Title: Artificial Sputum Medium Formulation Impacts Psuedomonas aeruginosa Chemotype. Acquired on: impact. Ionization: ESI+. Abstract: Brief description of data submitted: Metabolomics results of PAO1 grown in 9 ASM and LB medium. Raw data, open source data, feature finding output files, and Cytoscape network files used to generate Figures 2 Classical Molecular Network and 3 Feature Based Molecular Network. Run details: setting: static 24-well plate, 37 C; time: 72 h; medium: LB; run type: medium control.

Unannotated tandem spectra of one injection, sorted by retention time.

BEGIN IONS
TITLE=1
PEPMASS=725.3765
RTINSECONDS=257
199.107 167
200.140 161
227.101 318
229.118 130
342.182 272
344.181 999
455.263 267
472.293 134
555.331 120
583.326 474
END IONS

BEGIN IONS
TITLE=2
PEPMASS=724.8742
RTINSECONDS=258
199.106 257
227.102 400
247.128 124
342.183 192
344.182 999
345.183 200
455.268 144
456.269 113
583.325 508
584.327 174
END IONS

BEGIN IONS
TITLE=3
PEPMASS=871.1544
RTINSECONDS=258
199.107 222
227.102 217
229.117 166
296.200 164
340.161 208
344.182 999
345.186 150
583.324 376
638.353 133
653.364 231
END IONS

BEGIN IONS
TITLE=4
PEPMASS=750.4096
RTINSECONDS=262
86.097 222
209.092 153
230.159 165
245.114 999
336.149 157
342.184 178
344.179 252
455.266 145
583.327 497
584.335 168
END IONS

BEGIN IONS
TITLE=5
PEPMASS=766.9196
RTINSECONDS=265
169.132 379
227.101 407
245.115 294
310.139 297
344.182 999
381.212 325
409.208 941
508.276 654
583.325 618
607.347 368
END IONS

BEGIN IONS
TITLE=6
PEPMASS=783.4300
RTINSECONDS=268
197.126 235
227.103 559
229.115 190
229.156 198
342.181 287
344.181 999
455.266 243
583.322 498
584.324 293
638.352 300
END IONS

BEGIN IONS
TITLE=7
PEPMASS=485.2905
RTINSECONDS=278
158.080 198
209.132 149
227.144 152
319.241 249
337.252 535
338.255 143
412.285 999
413.287 324
430.293 132
470.289 286
END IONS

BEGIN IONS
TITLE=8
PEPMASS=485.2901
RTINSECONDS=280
199.148 141
209.133 132
213.164 139
227.143 156
319.242 353
337.252 517
412.284 999
413.285 293
430.296 233
470.291 142
END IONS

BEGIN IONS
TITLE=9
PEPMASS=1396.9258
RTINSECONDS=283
412.285 278
413.288 74
430.295 496
431.298 122
448.306 353
449.309 94
466.316 999
467.320 257
931.624 316
932.628 172
END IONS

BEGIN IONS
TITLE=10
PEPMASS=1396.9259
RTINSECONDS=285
412.285 345
413.290 89
430.296 552
431.299 130
448.306 382
449.311 132
466.316 999
467.319 269
931.622 283
932.630 154
END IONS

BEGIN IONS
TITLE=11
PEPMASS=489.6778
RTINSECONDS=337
268.095 304
305.080 185
314.085 167
319.097 353
328.103 324
333.111 999
334.115 208
342.118 810
343.119 131
489.681 190
END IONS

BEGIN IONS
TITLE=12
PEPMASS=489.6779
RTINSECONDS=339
268.097 271
305.082 87
314.085 128
319.096 342
328.102 294
333.111 999
334.114 82
342.117 553
343.120 69
489.677 78
END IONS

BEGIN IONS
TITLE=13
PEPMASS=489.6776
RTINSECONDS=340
268.096 192
298.076 49
305.081 114
314.085 123
319.096 374
328.101 240
333.112 999
334.115 69
342.117 602
489.678 125
END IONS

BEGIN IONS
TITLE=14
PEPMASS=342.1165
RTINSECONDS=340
184.115 138
186.225 100
212.106 58
240.232 87
268.097 999
269.102 207
298.080 70
328.052 77
329.083 50
340.355 123
END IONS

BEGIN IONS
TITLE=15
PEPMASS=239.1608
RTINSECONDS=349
98.976 999
120.997 50
149.024 66
155.974 46
157.980 62
158.011 79
159.003 61
170.071 52
174.899 86
192.979 49
END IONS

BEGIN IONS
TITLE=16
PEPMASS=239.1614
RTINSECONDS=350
98.976 999
116.987 185
119.088 62
130.981 68
140.003 179
153.186 63
156.885 82
167.146 79
174.901 172
181.087 63
END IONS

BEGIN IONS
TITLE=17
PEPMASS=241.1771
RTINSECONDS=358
98.976 999
116.985 118
140.004 101
158.997 92
END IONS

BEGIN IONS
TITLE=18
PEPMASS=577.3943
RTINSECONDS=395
164.925 29
207.991 27
210.076 28
221.014 49
318.238 32
363.160 28
409.164 32
439.046 30
525.900 43
577.391 999
END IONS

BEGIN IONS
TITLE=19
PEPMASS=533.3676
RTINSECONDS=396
130.055 25
162.044 26
162.984 23
194.115 22
210.081 45
228.985 34
239.019 27
363.172 57
429.179 24
533.366 999
END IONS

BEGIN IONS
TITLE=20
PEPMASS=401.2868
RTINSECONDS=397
95.051 26
98.980 38
165.109 34
176.971 21
187.115 22
245.101 43
283.264 145
284.259 28
296.295 44
401.287 999
END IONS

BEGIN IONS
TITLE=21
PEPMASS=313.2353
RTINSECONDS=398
121.030 54
167.144 61
210.078 96
212.092 67
231.132 66
249.222 73
254.906 54
268.097 125
268.121 66
313.237 999
END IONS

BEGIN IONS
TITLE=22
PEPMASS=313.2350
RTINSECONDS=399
77.039 107
137.091 134
138.056 78
156.090 68
181.159 69
210.081 79
247.246 102
268.097 171
269.102 68
313.235 999
END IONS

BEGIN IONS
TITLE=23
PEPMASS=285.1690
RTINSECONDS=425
75.024 94
104.983 146
119.001 100
121.013 999
122.012 65
133.099 67
137.008 211
142.167 63
153.004 132
203.089 70
END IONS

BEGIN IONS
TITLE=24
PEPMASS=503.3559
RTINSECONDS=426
70.066 39
130.066 53
155.039 52
181.095 33
232.062 52
239.041 35
254.102 36
345.169 49
432.168 35
503.355 999
END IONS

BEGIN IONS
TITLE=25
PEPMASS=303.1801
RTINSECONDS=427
118.999 70
121.013 999
122.013 145
123.010 61
137.008 469
138.006 42
153.003 63
203.090 257
204.091 42
285.171 170
END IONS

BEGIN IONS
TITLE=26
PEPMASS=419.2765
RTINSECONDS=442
112.050 43
138.054 43
150.025 38
195.132 36
210.080 98
211.080 77
221.055 44
227.109 39
293.136 61
419.276 999
END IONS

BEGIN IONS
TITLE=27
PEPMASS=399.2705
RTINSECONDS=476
86.097 60
99.043 62
101.079 51
119.956 60
164.115 54
176.064 102
191.181 50
199.070 95
235.083 52
399.272 999
END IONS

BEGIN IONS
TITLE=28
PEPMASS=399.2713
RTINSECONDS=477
83.084 53
98.990 60
121.103 84
136.068 88
146.058 43
191.070 43
255.951 43
296.292 45
357.145 54
399.273 999
END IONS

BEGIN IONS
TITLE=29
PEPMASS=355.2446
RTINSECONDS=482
79.021 79
147.091 81
151.039 61
172.100 60
177.127 107
210.079 90
225.090 81
294.317 61
353.170 72
355.245 999
END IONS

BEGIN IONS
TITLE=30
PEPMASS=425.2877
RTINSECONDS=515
109.102 70
127.112 142
135.116 59
146.092 93
217.089 67
239.234 62
254.039 63
339.154 64
395.194 64
425.288 999
END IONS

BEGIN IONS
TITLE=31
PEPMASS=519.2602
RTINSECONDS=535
139.105 91
193.084 53
232.062 127
264.237 54
283.119 54
364.175 84
373.136 63
517.332 62
517.399 60
519.260 999
END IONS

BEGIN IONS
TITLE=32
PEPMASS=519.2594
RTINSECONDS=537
123.040 77
139.077 39
147.078 36
181.080 35
200.863 38
232.066 35
237.028 39
329.163 37
517.369 47
519.261 999
END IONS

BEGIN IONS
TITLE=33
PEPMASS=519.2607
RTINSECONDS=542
80.950 51
149.139 49
162.050 45
202.045 46
263.238 47
298.341 60
301.682 50
435.195 47
445.257 50
519.261 999
END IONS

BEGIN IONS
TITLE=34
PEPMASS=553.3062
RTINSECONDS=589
236.139 21
307.111 37
363.175 37
391.282 34
413.268 34
475.299 30
550.630 66
551.386 51
551.632 404
553.305 999
END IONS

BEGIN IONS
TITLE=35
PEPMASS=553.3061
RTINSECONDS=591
151.147 69
307.111 87
363.163 51
364.178 56
419.237 66
511.300 51
550.627 66
551.382 50
551.634 999
553.305 579
END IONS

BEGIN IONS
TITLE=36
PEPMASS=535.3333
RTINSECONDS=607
251.047 199
282.279 98
307.109 345
363.172 999
364.175 183
419.235 308
420.238 105
475.297 95
497.280 657
498.286 93
END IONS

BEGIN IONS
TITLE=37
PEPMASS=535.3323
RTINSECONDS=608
251.045 204
282.278 71
307.109 479
363.172 999
364.176 221
419.236 275
420.241 89
475.296 130
497.278 435
498.284 80
END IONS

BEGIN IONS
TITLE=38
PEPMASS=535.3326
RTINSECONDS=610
251.047 135
282.279 84
307.109 432
308.113 81
363.171 999
364.175 218
419.236 224
420.238 101
475.297 69
497.279 446
END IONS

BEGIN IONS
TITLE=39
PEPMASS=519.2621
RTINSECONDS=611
250.141 47
251.049 64
252.049 45
307.110 44
308.112 110
363.175 164
364.176 179
420.238 82
517.382 42
519.262 999
END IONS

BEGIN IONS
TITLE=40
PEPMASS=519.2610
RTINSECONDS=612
250.144 67
251.047 78
252.051 56
307.107 69
308.112 189
363.172 115
364.175 223
420.240 103
517.366 47
519.261 999
END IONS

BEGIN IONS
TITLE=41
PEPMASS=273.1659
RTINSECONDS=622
107.091 82
131.089 58
148.036 47
175.068 50
273.166 999
END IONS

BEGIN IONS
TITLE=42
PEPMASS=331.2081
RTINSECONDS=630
100.086 70
121.011 61
122.105 55
129.053 67
133.100 108
197.072 70
215.108 90
256.157 57
329.225 141
331.210 999
END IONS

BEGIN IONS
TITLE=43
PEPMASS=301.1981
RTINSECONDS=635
111.115 66
188.227 51
260.163 61
301.197 999
END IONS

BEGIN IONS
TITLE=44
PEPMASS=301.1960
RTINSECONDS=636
159.120 54
255.161 91
299.179 72
301.198 999
END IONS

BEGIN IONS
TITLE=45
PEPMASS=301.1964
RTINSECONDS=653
82.040 57
121.099 66
182.118 54
245.069 54
301.196 999
END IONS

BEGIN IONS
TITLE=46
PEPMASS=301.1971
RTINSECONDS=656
112.111 53
117.069 47
129.056 56
153.089 48
163.182 52
183.072 52
197.118 53
240.233 46
299.154 47
301.199 999
END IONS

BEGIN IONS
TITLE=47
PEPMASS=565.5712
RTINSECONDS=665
281.297 413
282.279 999
283.286 129
299.307 239
309.327 222
310.312 826
311.315 235
327.342 280
328.341 199
565.569 160
END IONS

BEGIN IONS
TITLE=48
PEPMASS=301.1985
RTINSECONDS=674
141.092 71
151.144 53
177.151 71
190.161 70
215.094 60
299.338 56
301.199 999
END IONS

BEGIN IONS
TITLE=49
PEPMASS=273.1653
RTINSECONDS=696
144.997 66
159.069 44
176.065 39
232.060 166
255.167 42
273.167 999
END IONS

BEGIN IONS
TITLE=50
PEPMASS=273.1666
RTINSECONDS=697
198.079 44
212.072 81
232.062 223
273.166 999
END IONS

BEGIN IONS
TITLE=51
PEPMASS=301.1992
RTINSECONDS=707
137.098 49
151.111 59
167.067 42
181.011 42
181.082 50
196.971 43
255.160 42
299.152 47
301.198 999
END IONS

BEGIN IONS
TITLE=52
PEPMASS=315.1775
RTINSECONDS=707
98.068 72
129.069 68
164.107 104
169.087 68
253.200 62
255.160 58
296.324 58
313.159 60
313.370 121
315.180 999
END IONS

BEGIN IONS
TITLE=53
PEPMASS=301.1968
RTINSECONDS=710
90.090 70
117.069 47
160.120 44
163.072 49
178.997 49
240.229 132
254.117 49
255.159 84
301.198 999
END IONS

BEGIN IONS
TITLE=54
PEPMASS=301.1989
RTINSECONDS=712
117.069 164
157.078 75
175.057 70
193.087 68
240.235 78
301.198 999
END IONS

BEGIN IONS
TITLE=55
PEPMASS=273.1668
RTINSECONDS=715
112.048 51
144.993 37
232.061 107
273.168 999
END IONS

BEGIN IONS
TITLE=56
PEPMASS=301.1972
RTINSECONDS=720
97.100 63
117.069 44
301.199 999
END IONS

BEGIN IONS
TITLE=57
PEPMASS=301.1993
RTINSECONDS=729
111.080 57
217.068 55
240.232 111
255.154 104
301.198 999
END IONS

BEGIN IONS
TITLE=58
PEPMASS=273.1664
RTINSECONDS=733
232.061 316
273.167 999
END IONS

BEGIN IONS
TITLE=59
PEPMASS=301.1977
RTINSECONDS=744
85.067 68
95.088 67
117.070 131
135.077 50
157.083 46
173.134 52
199.057 56
201.128 52
240.231 79
301.199 999
END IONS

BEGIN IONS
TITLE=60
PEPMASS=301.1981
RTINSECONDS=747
117.073 52
153.103 49
161.134 49
167.010 56
199.053 54
240.239 132
243.159 95
299.185 54
301.198 999
END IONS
